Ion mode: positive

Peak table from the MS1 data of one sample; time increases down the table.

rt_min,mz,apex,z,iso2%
0.07,102.092,2.2e1,-,-
0.09,139.963,1.3e1,-,-
0.09,118.946,9.1e0,-,-
0.10,143.960,2.2e1,-,-
0.13,111.028,1.1e1,-,-
0.14,135.946,1.4e1,-,-
0.19,130.964,3.5e1,-,-
0.19,111.023,8.1e0,-,-
0.19,128.949,3.2e1,-,-
0.20,146.944,6.6e0,-,-
0.22,114.973,1.4e1,-,-
0.23,195.914,8.9e0,-,-
0.25,155.002,2.2e1,-,-
0.25,115.962,1.0e1,-,-
0.25,184.981,8.1e0,-,-
0.25,163.932,7.1e0,-,-
0.25,201.006,1.1e1,-,-
0.26,130.969,3.0e1,-,-
0.26,145.930,2.2e1,-,-
0.26,107.945,9.1e0,-,-
0.27,118.945,1.6e1,-,-
0.27,112.955,1.1e1,-,-
0.30,186.956,2.9e1,1,-
0.30,139.972,1.8e1,-,-
0.30,135.946,1.6e1,-,-
0.33,185.984,1.2e1,-,-
0.34,143.959,2.6e1,-,-
0.34,201.003,7.1e0,-,-
0.35,115.963,8.1e0,-,-
0.36,142.962,2.1e1,-,-
0.36,195.917,9.1e0,-,-
0.37,118.945,1.2e1,-,-
0.38,186.962,2.0e1,-,-
0.39,159.964,1.5e1,-,-
0.41,117.937,2.5e1,-,-
0.41,145.928,1.9e1,-,-
0.41,114.963,1.2e1,-,-
0.43,112.956,1.4e1,-,-
0.43,258.883,9.1e0,-,-
0.45,118.940,1.3e1,-,-
0.46,186.956,2.1e1,-,-
0.46,135.947,1.7e1,-,-
0.48,128.952,3.5e1,-,-
0.48,145.928,1.9e1,-,-
0.48,102.095,1.7e1,-,-
0.50,118.944,1.6e1,-,-
0.50,139.959,9.7e0,-,-
0.55,142.969,1.6e1,-,-
0.56,143.959,2.3e1,-,-
0.56,151.945,6.1e0,-,-
0.57,303.885,7.1e0,-,-
0.57,130.968,3.5e1,-,-
0.57,112.956,9.0e0,-,-
0.59,155.003,1.7e1,-,-
0.59,149.955,9.1e0,-,-
0.61,186.955,2.5e1,1,-
0.61,102.093,2.1e1,-,-
0.61,135.948,1.8e1,-,-
0.63,130.965,3.2e1,-,-
0.63,128.953,2.7e1,-,-
0.64,201.010,6.1e0,-,-
0.65,107.950,8.1e0,-,-
0.66,130.969,2.5e1,-,-
0.66,139.958,7.1e0,-,-
0.68,146.165,3.4e1,-,-
0.69,115.987,2.9e1,-,-
0.70,245.019,3.1e1,-,-
0.70,105.005,3.1e1,-,-
0.70,703.783,2.8e1,-,-
0.70,497.905,2.2e1,-,-
0.70,151.952,1.7e1,-,-
0.70,218.984,9.1e0,-,-
0.71,300.905,4.9e1,-,-
0.71,301.902,3.4e1,-,-
0.71,557.848,3.4e1,-,-
0.71,131.040,2.9e1,-,-
0.71,263.936,2.5e1,-,-
0.71,476.783,1.4e1,-,-
0.71,110.265,1.2e1,-,-
0.72,441.877,3.9e1,-,-
0.72,123.041,3.5e1,-,-
0.72,127.026,3.4e1,-,-
0.72,149.955,3.0e1,-,-
0.72,132.998,3.0e1,-,-
0.72,147.049,2.8e1,-,-
0.72,153.945,8.1e0,-,-
0.73,331.853,1.8e1,-,-
0.73,156.011,1.5e1,-,-
0.73,496.898,1.5e1,-,-
0.74,253.858,7.2e0,-,-
0.74,149.043,7.1e0,-,-
0.78,1420.329,3.6e1,-,-
0.79,1033.515,5.1e1,-,-
0.79,1089.471,4.8e1,-,-
0.79,1366.356,4.7e1,-,-
0.79,1328.376,3.8e1,-,-
0.79,1023.536,3.4e1,-,-
0.79,1158.453,4.6e1,-,-
0.80,1259.434,2.3e1,-,-
0.85,149.065,4.8e1,-,-
0.87,203.050,3.0e1,-,-
0.87,118.086,2.8e1,-,-
0.87,177.063,2.8e1,-,-
0.89,114.971,1.2e1,-,-
0.89,128.952,6.1e0,-,-
0.92,264.020,5.1e1,-,-
0.92,143.033,2.0e1,-,-
0.93,204.085,2.4e1,-,-
0.94,279.048,5.1e1,-,-
0.94,1189.418,4.2e1,-,-
0.94,441.094,4.1e1,-,-
0.94,115.039,3.7e1,-,-
0.94,133.062,2.9e1,-,-
0.95,112.047,3.9e1,-,-
0.95,133.059,2.6e1,-,-
0.95,385.082,2.4e1,-,-
0.96,725.194,4.9e1,-,-
0.96,364.063,3.7e1,-,-
0.96,577.098,3.4e1,-,-
0.96,448.168,3.3e1,-,-
0.96,370.077,3.2e1,-,-
0.96,525.664,2.8e1,-,-
0.96,157.014,2.8e1,-,-
0.96,775.134,4.6e1,-,-
0.96,837.136,4.1e1,-,-
0.96,797.124,4.1e1,-,-
0.96,1139.242,2.4e1,-,-
0.97,776.124,4.3e1,-,-
0.97,531.060,3.9e1,-,-
0.97,533.063,2.8e1,-,-
0.97,306.001,2.7e1,-,-
0.97,805.188,1.2e1,-,-
0.98,499.110,3.4e1,-,-
0.99,433.019,3.9e1,-,-
0.99,362.991,2.3e1,-,-
1.01,495.013,2.9e1,-,-
1.01,189.043,1.3e1,-,-
1.01,369.916,1.0e1,-,-
1.04,148.059,4.4e1,-,-
1.04,393.977,2.6e1,-,-
1.05,230.989,1.8e1,-,-
1.05,138.053,1.0e1,-,-
1.06,128.952,1.5e1,-,-
1.07,127.042,1.7e1,-,-
1.07,394.996,1.3e1,-,-
1.07,455.100,1.1e1,-,-
1.07,230.992,2.2e1,-,-
1.07,433.002,1.0e1,-,-
1.07,139.030,9.1e0,-,-
1.07,376.882,6.1e0,-,-
1.08,130.965,1.0e1,-,-
1.09,116.068,7.1e0,-,-
1.10,277.029,4.1e1,-,-
1.10,348.060,2.6e1,-,-
1.11,322.967,4.5e1,-,-
1.11,189.040,2.2e1,-,-
1.12,321.959,4.4e1,-,-
1.12,130.047,3.0e1,-,-
1.12,102.090,1.6e1,-,-
1.12,306.009,1.2e1,-,-
1.12,276.117,3.2e1,-,-
1.12,393.987,2.4e1,-,-
1.13,229.971,2.4e1,-,-
1.13,115.037,1.8e1,-,-
1.13,189.955,7.2e0,-,-
1.14,247.958,7.1e0,-,-
1.15,113.964,3.2e1,-,-
1.15,157.019,2.2e1,-,-
1.15,188.957,8.1e0,-,-
1.15,378.957,7.3e0,-,-
1.16,325.038,3.0e1,-,-
1.18,158.959,2.7e1,-,-
1.18,397.053,1.3e1,-,-
1.19,102.093,1.6e1,-,-
1.20,111.009,1.1e1,-,-
1.22,202.953,9.1e0,-,-
1.23,128.951,2.5e1,-,-
1.23,277.102,2.5e1,-,-
1.23,275.991,2.8e1,-,-
1.23,148.059,2.3e1,-,-
1.25,152.054,5.1e1,-,-
1.25,186.961,9.1e0,-,-
1.25,118.942,8.1e0,-,-
1.26,397.024,1.2e1,-,-
1.26,114.976,1.0e1,-,-
1.27,102.089,1.9e1,-,-
1.27,247.042,1.0e1,-,-
1.28,169.991,1.3e1,-,-
1.29,129.019,9.1e0,-,-
1.29,115.038,2.1e1,-,-
1.30,146.093,4.7e1,-,-
1.30,136.061,3.0e1,-,-
1.30,261.055,1.9e1,-,-
1.30,130.961,1.6e1,-,-
1.30,135.951,9.1e0,-,-
1.31,202.944,7.1e0,-,-
1.32,157.013,1.9e1,-,-
1.33,148.059,1.4e1,-,-
1.34,124.037,1.6e1,-,-
1.34,102.094,1.7e1,-,-
1.34,131.939,6.8e0,-,-
1.35,139.966,7.1e0,-,-
1.36,158.962,3.3e1,-,-
1.36,143.034,2.8e1,-,-
1.36,227.016,2.0e1,-,-
1.37,187.019,8.1e0,-,-
1.38,222.059,2.9e1,-,-
1.38,466.981,1.1e1,-,-
1.39,191.020,1.0e1,-,-
1.41,135.943,6.1e0,-,-
1.41,145.011,6.1e0,-,-
1.43,102.055,9.1e0,-,-
1.44,104.054,2.4e1,-,-
1.45,301.980,1.2e1,-,-
1.46,329.927,1.7e1,-,-
1.46,664.122,9.1e0,-,-
1.46,118.085,8.5e0,-,-
1.47,299.973,1.5e1,-,-
1.48,247.130,4.1e1,-,-
1.48,213.956,1.1e1,-,-
1.49,115.041,1.3e1,-,-
1.49,293.568,1.3e1,-,-
1.50,147.027,4.3e1,-,-
1.50,189.121,3.9e1,-,-
1.50,442.974,3.2e1,-,-
1.50,230.993,2.8e1,-,-
1.51,435.980,2.0e1,-,-
1.51,116.066,6.7e0,-,-
1.51,287.974,3.3e1,-,-
1.51,348.071,2.2e1,-,-
1.52,402.902,9.1e0,-,-
1.53,346.133,2.3e1,-,-
1.53,114.974,1.7e1,-,-
1.58,145.933,9.4e0,-,-
1.59,130.049,2.8e1,-,-
1.59,142.964,1.0e1,-,-
1.61,148.063,9.1e0,-,-
1.62,129.015,1.2e1,-,-
1.62,170.080,1.0e1,-,-
1.62,115.038,1.0e1,-,-
1.63,275.992,8.1e0,-,-
1.63,261.061,6.1e0,-,-
1.64,114.976,9.1e0,-,-
1.68,139.962,9.1e0,-,-
1.69,322.080,4.4e1,-,-
1.69,201.956,1.6e1,-,-
1.69,121.063,1.3e1,-,-
1.69,117.927,1.2e1,-,-
1.70,330.052,1.0e1,-,-
1.70,139.001,9.1e0,-,-
1.70,514.115,9.1e0,-,-
1.71,130.965,2.2e1,-,-
1.71,157.025,7.1e0,-,-
1.73,124.046,1.5e1,-,-
1.73,129.016,8.1e0,-,-
1.75,146.940,6.5e0,-,-
1.76,143.955,1.9e1,-,-
1.77,143.960,2.1e1,-,-
1.77,145.930,1.6e1,-,-
1.78,117.935,1.9e1,-,-
1.78,348.068,1.1e1,-,-
1.79,322.589,2.3e1,-,-
1.82,102.092,1.8e1,-,-
1.83,343.990,2.2e1,-,-
1.83,261.067,7.1e0,-,-
1.85,185.951,1.0e1,-,-
1.87,119.050,3.5e1,-,-
1.88,102.088,1.4e1,-,-
1.88,387.952,7.1e0,-,-
1.89,189.952,4.1e1,-,-
1.89,217.953,3.0e1,-,-
1.89,241.154,2.9e1,-,-
1.89,219.134,2.1e1,-,-
1.89,538.122,1.9e1,-,-
1.89,308.088,3.8e1,1,-
1.92,186.956,1.9e1,-,-
1.92,116.069,8.0e0,-,-
1.94,991.336,6.1e0,-,-
1.94,111.020,1.2e1,-,-
1.95,102.093,2.2e1,-,-
1.96,349.080,1.8e1,-,-
1.97,260.160,4.2e1,-,-
1.97,143.958,1.5e1,-,-
1.97,111.974,8.1e0,-,-
1.97,115.964,6.6e0,-,-
2.00,154.998,2.3e1,-,-
2.00,916.311,2.2e1,-,-
2.00,261.049,7.1e0,-,-
2.01,233.150,3.9e1,-,-
2.01,325.107,1.0e1,-,-
2.02,116.067,1.5e1,-,-
2.03,114.972,1.7e1,-,-
2.03,116.072,1.4e1,-,-
2.05,133.106,5.0e1,-,-
2.05,112.012,6.1e0,-,-
2.06,139.957,8.1e0,-,-
2.07,112.957,1.2e1,-,-
2.09,184.980,6.2e0,-,-
2.11,334.163,2.6e1,-,-
2.15,114.970,1.6e1,-,-
2.15,117.933,9.1e0,-,-
2.16,111.020,2.1e1,-,-
2.16,143.034,1.0e1,-,-
2.16,201.008,9.1e0,-,-
2.16,142.972,7.1e0,-,-
2.17,154.998,2.2e1,-,-
2.17,123.044,1.5e1,-,-
2.20,261.150,3.8e1,-,-
2.21,481.108,4.1e1,-,-
2.21,102.092,2.6e1,-,-
2.22,158.000,9.5e0,-,-
2.23,145.931,1.6e1,-,-
2.24,114.964,1.2e1,-,-
2.26,111.969,7.8e0,-,-
2.27,143.960,1.0e1,-,-
2.27,188.094,8.1e0,-,-
2.27,102.090,2.0e1,-,-
2.27,185.985,1.6e1,-,-
2.27,131.970,6.1e0,-,-
2.28,139.961,7.6e0,-,-
2.31,128.950,4.6e1,-,-
2.31,111.020,2.2e1,-,-
2.31,140.042,1.1e1,-,-
2.31,184.985,6.3e0,-,-
2.33,102.093,2.4e1,-,-
2.33,388.228,1.2e1,-,-
2.34,142.963,1.1e1,-,-
2.36,159.967,1.2e1,-,-
2.38,112.958,1.2e1,-,-
2.38,128.948,4.0e1,-,-
2.39,128.952,4.3e1,-,-
2.39,217.152,3.1e1,-,-
2.39,111.025,1.9e1,-,-
2.40,111.968,1.2e1,-,-
2.42,186.956,2.4e1,-,-
2.42,114.970,1.5e1,-,-
2.43,121.086,1.1e1,-,-
2.43,201.008,8.1e0,-,-
2.44,155.003,2.1e1,-,-
2.45,169.049,2.4e1,-,-
2.46,154.996,2.7e1,-,-
2.47,145.928,1.3e1,-,-
2.48,110.020,9.1e0,-,-
2.50,112.018,7.1e0,-,-
2.51,286.168,7.1e0,-,-
2.52,201.008,7.1e0,-,-
2.53,130.967,3.8e1,-,-
2.53,158.003,1.1e1,-,-
2.53,143.955,8.7e0,-,-
2.54,114.969,8.1e0,-,-
2.54,100.510,8.1e0,-,-
2.54,156.962,6.1e0,-,-
2.55,131.050,4.5e1,-,-
2.55,159.966,7.1e0,-,-
2.55,149.060,3.2e1,-,-
2.55,103.054,2.5e1,-,-
2.57,185.983,1.0e1,-,-
2.57,117.934,8.1e0,-,-
2.58,186.960,2.6e1,-,-
2.59,348.175,1.5e1,-,-
2.59,112.013,8.1e0,-,-
2.60,139.963,1.0e1,-,-
2.61,128.950,4.8e1,-,-
2.61,111.020,2.2e1,-,-
2.62,102.090,2.6e1,-,-
2.62,111.983,1.2e1,-,-
2.62,100.508,1.1e1,-,-
2.62,158.006,9.0e0,-,-
2.63,317.187,2.3e1,-,-
2.64,114.969,1.4e1,-,-
2.65,137.021,1.1e1,-,-
2.69,102.090,1.9e1,-,-
2.69,115.965,1.8e1,-,-
2.69,185.974,1.0e1,-,-
2.71,110.013,7.1e0,-,-
2.71,158.005,1.4e1,-,-
2.73,290.169,1.1e1,-,-
2.74,279.128,2.1e1,-,-
2.75,111.984,1.0e1,-,-
2.77,154.998,2.6e1,-,-
2.77,516.242,1.4e1,-,-
2.77,126.962,7.1e0,-,-
2.79,102.093,2.5e1,-,-
2.81,145.932,1.3e1,-,-
2.82,142.962,9.1e0,-,-
2.82,169.978,9.1e0,-,-
2.83,115.961,1.3e1,-,-
2.83,117.962,6.1e0,-,-
2.84,111.018,2.2e1,-,-
2.84,204.138,8.7e0,-,-
2.85,233.153,5.1e1,1,-
2.86,110.014,1.1e1,-,-
2.87,281.101,5.0e1,-,-
2.87,143.959,8.1e0,-,-
2.90,112.964,7.5e0,-,-
2.91,155.002,3.1e1,-,-
2.91,158.000,1.4e1,-,-
2.93,135.099,1.8e1,-,-
2.93,156.964,8.1e0,-,-
2.94,100.510,1.0e1,-,-
